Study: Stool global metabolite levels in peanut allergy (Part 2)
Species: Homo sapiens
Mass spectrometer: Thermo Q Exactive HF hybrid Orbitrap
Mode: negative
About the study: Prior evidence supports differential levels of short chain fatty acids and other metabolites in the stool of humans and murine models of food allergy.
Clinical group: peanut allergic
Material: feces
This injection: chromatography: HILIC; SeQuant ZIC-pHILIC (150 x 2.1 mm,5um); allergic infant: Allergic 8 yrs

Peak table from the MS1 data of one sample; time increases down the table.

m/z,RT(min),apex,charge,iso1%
218.1225,6.13,1.0e5,-,-
243.0507,6.13,7.0e4,-,-
172.0611,6.13,6.7e4,-,-
155.0708,6.13,6.7e4,-,-
151.7548,6.13,6.2e4,-,-
202.1081,6.13,5.5e4,-,-
117.0550,6.13,5.4e4,-,-
143.0891,6.13,5.1e4,-,-
245.1392,6.13,5.0e4,-,-
92.0207,6.13,4.4e4,-,-
178.0873,6.13,4.4e4,-,-
224.0925,6.15,2.0e5,-,-
131.0972,6.15,1.6e5,-,-
267.0736,6.15,1.6e5,-,-
122.0241,6.15,1.3e5,-,-
130.0500,6.15,1.2e5,-,-
219.0507,6.15,1.2e5,-,-
313.1656,6.15,8.9e4,-,-
174.0788,6.15,8.6e4,-,-
230.0885,6.15,7.6e4,-,-
212.0752,6.15,6.2e4,-,-
159.7549,6.15,5.7e4,-,-
119.0164,6.15,5.4e4,-,-
159.0659,6.15,5.1e4,-,-
209.0931,6.15,4.7e4,-,-
241.6459,6.15,4.5e4,-,-
268.1199,6.15,4.5e4,-,-
481.2802,6.15,4.5e4,-,-
177.0760,6.15,4.4e4,-,-
179.0377,6.18,1.3e5,-,-
143.1069,6.18,1.1e5,-,-
168.4266,6.18,5.2e4,-,-
142.0615,6.20,1.4e5,-,-
177.0217,6.20,1.0e5,-,-
110.9748,6.20,9.9e4,-,-
182.1308,6.20,8.9e4,-,-
129.0914,6.20,6.6e4,-,-
200.0929,6.20,6.6e4,-,-
183.0296,6.20,4.3e4,-,-
142.0617,6.22,1.4e5,-,-
